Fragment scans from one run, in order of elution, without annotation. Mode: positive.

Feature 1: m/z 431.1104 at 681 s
major (> 50 %)	195.036	237.083
moderate (15–50 %)	116.968
minor (≤ 15 %)	134.978	165.091	431.112

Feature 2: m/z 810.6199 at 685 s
major (> 50 %)	184.073	537.490	551.503
moderate (15–50 %)	369.357	751.548
minor (≤ 15 %)	382.274	523.490	538.509	539.485	565.499	565.524	627.529	750.573	751.511

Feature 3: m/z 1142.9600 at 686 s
major (> 50 %)	429.372
moderate (15–50 %)	445.365	1142.963
minor (≤ 15 %)	1125.936

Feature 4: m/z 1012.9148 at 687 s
major (> 50 %)	1012.918
minor (≤ 15 %)	599.497	601.516	603.526	627.520	627.540	689.639	711.625	713.640	715.658	927.810	927.844	995.858	995.905

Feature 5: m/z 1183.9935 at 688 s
major (> 50 %)	429.372	1183.992
moderate (15–50 %)	445.367
minor (≤ 15 %)	430.378	503.418

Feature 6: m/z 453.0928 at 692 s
major (> 50 %)	259.064
moderate (15–50 %)	217.018	453.092

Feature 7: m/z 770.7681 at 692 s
major (> 50 %)	753.742	770.769
moderate (15–50 %)	447.488
minor (≤ 15 %)	184.074	296.252	464.519	471.501	473.483	473.513	475.516	492.552	579.540	641.632	643.641

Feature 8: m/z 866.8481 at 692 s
major (> 50 %)	593.582
moderate (15–50 %)	565.555	579.529	866.845
minor (≤ 15 %)	537.501	551.494	551.519	592.532	621.613	788.602	806.588	808.554	849.803	849.839

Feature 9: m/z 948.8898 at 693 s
major (> 50 %)	948.883
moderate (15–50 %)	649.594	675.621
minor (≤ 15 %)	369.352	535.466	549.484	551.504	563.499	577.509	647.594	651.601	663.618	677.645	691.642

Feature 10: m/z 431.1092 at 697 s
major (> 50 %)	195.036	237.083
moderate (15–50 %)	116.968
minor (≤ 15 %)	134.979	431.110

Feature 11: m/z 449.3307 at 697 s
major (> 50 %)	59.063
moderate (15–50 %)	116.970	195.039	361.027
minor (≤ 15 %)	196.036	197.037	232.980	254.978	255.095	255.196	293.007	353.056	367.108	388.976

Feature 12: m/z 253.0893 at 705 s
major (> 50 %)	116.969	195.036
moderate (15–50 %)	59.064
minor (≤ 15 %)	88.938	114.953	134.979	152.989	193.003	253.089

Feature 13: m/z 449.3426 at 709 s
major (> 50 %)	59.064	449.344
moderate (15–50 %)	195.037
minor (≤ 15 %)	116.968	196.039	238.998	255.002	255.192	284.967	365.105	368.346	387.084	406.982	414.308

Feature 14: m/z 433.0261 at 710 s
major (> 50 %)	238.999
moderate (15–50 %)	195.037	217.017	238.087	239.086	433.030
minor (≤ 15 %)	116.970	196.043	237.084	263.053	314.992	345.058	370.864	372.952

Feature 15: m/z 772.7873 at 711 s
major (> 50 %)	755.759	772.784
moderate (15–50 %)	475.519
minor (≤ 15 %)	97.102	111.118	184.075	279.232	298.277	461.437	492.550	531.515	545.528	571.610	643.630

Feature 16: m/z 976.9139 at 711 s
major (> 50 %)	976.916
moderate (15–50 %)	703.660
minor (≤ 15 %)	549.484	551.500	577.518	591.541	605.554	675.614	677.642	689.639	705.681	782.539	782.571	782.612

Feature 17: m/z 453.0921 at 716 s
major (> 50 %)	259.065
moderate (15–50 %)	217.018	453.092

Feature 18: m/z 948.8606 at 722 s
major (> 50 %)	651.604	948.868
moderate (15–50 %)	649.592
minor (≤ 15 %)	367.336	369.351	675.644	931.856

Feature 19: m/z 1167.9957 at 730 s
major (> 50 %)	429.371	1167.989
moderate (15–50 %)	445.366
minor (≤ 15 %)	430.378	503.418	1109.939

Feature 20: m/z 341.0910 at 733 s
major (> 50 %)	259.064
minor (≤ 15 %)	59.064	146.062	151.970	152.061	165.070	171.055	217.018	229.040	280.937	281.040

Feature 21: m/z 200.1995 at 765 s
major (> 50 %)	98.977	200.201
moderate (15–50 %)	140.002
minor (≤ 15 %)	54.989	71.954	114.092	116.987	158.997	159.033

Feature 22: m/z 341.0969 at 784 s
major (> 50 %)	341.100
moderate (15–50 %)	259.064
minor (≤ 15 %)	59.064	146.060	151.970	152.061	165.070	167.084	171.056	217.018	228.096	229.043	251.047	280.936

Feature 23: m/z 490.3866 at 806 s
major (> 50 %)	238.086	490.387
moderate (15–50 %)	100.113	195.037	237.083
minor (≤ 15 %)	83.087	116.967	196.041	217.026	295.141	296.136	429.986	432.102	455.327

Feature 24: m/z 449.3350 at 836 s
major (> 50 %)	59.063
moderate (15–50 %)	195.037
minor (≤ 15 %)	196.038	197.039	232.986	239.000	253.096	272.974	292.999	344.995	361.031	368.336	387.090	388.989

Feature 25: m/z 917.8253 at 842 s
major (> 50 %)	917.821
minor (≤ 15 %)	59.063	613.892	723.618	822.466	832.576	835.666	852.500	857.940	882.567	914.862

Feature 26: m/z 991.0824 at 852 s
major (> 50 %)	603.027	797.054
moderate (15–50 %)	973.073
minor (≤ 15 %)	427.010	991.075

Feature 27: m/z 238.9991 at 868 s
major (> 50 %)	116.968	197.042	238.999
moderate (15–50 %)	105.034	117.973	163.075	196.039
minor (≤ 15 %)	59.052	80.950	88.937	118.976	180.978	195.037	222.155

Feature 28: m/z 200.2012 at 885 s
major (> 50 %)	98.977	200.201
minor (≤ 15 %)	54.989	71.954	114.092	140.002	158.997	159.034

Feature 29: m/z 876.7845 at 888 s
major (> 50 %)	876.795
moderate (15–50 %)	577.517	603.529
minor (≤ 15 %)	575.498	576.503	578.519	579.526	602.517	605.549	859.771

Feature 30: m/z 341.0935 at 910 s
major (> 50 %)	259.065
minor (≤ 15 %)	59.062	146.063	151.970	152.064	165.070	171.055	217.016	228.092	229.042	258.965	280.936	281.057	282.014

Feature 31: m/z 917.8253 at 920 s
major (> 50 %)	917.819
minor (≤ 15 %)	59.063	195.034	681.570	723.509	723.582	822.460	832.584	852.547	857.797	899.752

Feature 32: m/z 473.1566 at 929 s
major (> 50 %)	195.036	237.083
moderate (15–50 %)	116.968	473.159
minor (≤ 15 %)	134.979	232.981	279.092	293.004	308.956	390.969	412.916	412.968	413.265

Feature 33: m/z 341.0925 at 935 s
major (> 50 %)	259.066
minor (≤ 15 %)	59.064	152.063	160.989	165.068	171.055	217.018	220.942	221.014	228.097	229.040	236.948	258.978	280.939

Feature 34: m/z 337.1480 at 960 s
major (> 50 %)	279.093
moderate (15–50 %)	59.064	201.047	216.950	238.086	277.023	337.151
minor (≤ 15 %)	116.968	143.120	174.924	195.036	196.039	232.974	237.083

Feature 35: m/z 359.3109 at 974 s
major (> 50 %)	217.019	239.000	299.011	342.098
moderate (15–50 %)	257.971	298.954	341.303
minor (≤ 15 %)	181.920	196.977	240.987	254.972	256.964	267.271	359.316

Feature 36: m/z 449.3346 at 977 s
major (> 50 %)	59.063	449.341
minor (≤ 15 %)	195.037	196.042	232.983	255.095	272.975	293.004	344.998	361.030	362.877	363.947	387.086	388.925

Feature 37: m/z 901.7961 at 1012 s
major (> 50 %)	901.789
moderate (15–50 %)	602.520
minor (≤ 15 %)	59.065	578.536	601.518	603.529	604.536	737.443	797.816	841.490	841.549	841.869	884.743	884.778

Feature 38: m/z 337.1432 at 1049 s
major (> 50 %)	279.094
moderate (15–50 %)	59.063	201.045	216.951	277.028	337.146
minor (≤ 15 %)	116.969	174.920	195.035	196.038	232.974	237.083	238.087	276.957

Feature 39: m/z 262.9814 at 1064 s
major (> 50 %)	104.994	262.982
moderate (15–50 %)	82.999	101.009	143.019	143.056	203.077	203.113
minor (≤ 15 %)	101.950	142.977	161.068	162.009	180.979	195.037

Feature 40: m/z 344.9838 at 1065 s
major (> 50 %)	262.981	344.985
moderate (15–50 %)	104.993	181.015
minor (≤ 15 %)	138.970	180.981	199.027	225.006	241.072	285.028	285.064	328.082

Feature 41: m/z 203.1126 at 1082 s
major (> 50 %)	82.999	101.009	143.055
moderate (15–50 %)	143.020
minor (≤ 15 %)	59.063	95.063	96.070	109.075	111.007	119.019	155.079	161.068	167.081	185.083

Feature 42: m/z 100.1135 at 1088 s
major (> 50 %)	55.058	83.087	100.113
minor (≤ 15 %)	53.042

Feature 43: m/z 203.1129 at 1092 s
major (> 50 %)	82.999	101.009	143.054
moderate (15–50 %)	143.018	161.069	203.112
minor (≤ 15 %)	98.976	111.003	119.019	125.068	143.036	161.030	161.094	167.080

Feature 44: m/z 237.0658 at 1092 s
major (> 50 %)	116.968	195.035
moderate (15–50 %)	98.976
minor (≤ 15 %)	88.937	114.955	134.978	152.989	158.996	159.032	219.054

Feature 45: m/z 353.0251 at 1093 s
major (> 50 %)	232.982	293.002
moderate (15–50 %)	146.871	148.888	250.991
minor (≤ 15 %)	190.901	190.940	216.954	232.265	233.979	256.968	294.009	311.015

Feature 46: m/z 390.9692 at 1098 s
major (> 50 %)	149.024	390.971
moderate (15–50 %)	214.954	232.984	270.990	304.864	331.042
minor (≤ 15 %)	146.870	167.034	197.037	256.960	279.161	306.877	330.958

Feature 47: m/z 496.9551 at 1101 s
major (> 50 %)	332.930	496.962
moderate (15–50 %)	256.959	256.972	338.967	374.924	374.951	376.936	376.998	414.956
minor (≤ 15 %)	316.986	332.953	350.931	374.983

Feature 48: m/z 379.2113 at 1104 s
major (> 50 %)	214.954
moderate (15–50 %)	256.965	258.962
minor (≤ 15 %)	98.976	154.933	172.944	196.943	216.951	232.965	257.001	257.968	275.010	276.968	318.999

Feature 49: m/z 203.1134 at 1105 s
major (> 50 %)	82.998	101.009	143.055
moderate (15–50 %)	111.003	143.021	203.113
minor (≤ 15 %)	84.006	102.971	119.024	143.066	161.067	161.077	168.104	185.036

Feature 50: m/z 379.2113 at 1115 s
major (> 50 %)	214.954
moderate (15–50 %)	256.965	258.963
minor (≤ 15 %)	98.977	149.023	154.933	172.943	196.943	232.965	257.000	257.967	275.011	276.961	319.000

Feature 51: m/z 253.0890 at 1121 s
major (> 50 %)	116.969	195.036
moderate (15–50 %)	59.063
minor (≤ 15 %)	88.938	114.953	134.980	253.091

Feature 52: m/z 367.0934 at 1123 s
major (> 50 %)	59.063	309.041	367.092
minor (≤ 15 %)	217.061	256.975	263.014	263.043	280.100	307.013	323.029	340.082

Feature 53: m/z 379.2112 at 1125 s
major (> 50 %)	214.954
moderate (15–50 %)	256.964	258.962
minor (≤ 15 %)	98.976	149.023	154.932	172.944	196.944	198.960	232.965	257.000	257.967	275.011	319.000

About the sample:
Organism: Homo sapiens
Study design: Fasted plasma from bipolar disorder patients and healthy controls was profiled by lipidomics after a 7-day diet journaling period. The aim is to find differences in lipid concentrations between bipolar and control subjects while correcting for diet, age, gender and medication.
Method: positive mode QTOF
Clinical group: healthy control
Material: fasted plasma
Data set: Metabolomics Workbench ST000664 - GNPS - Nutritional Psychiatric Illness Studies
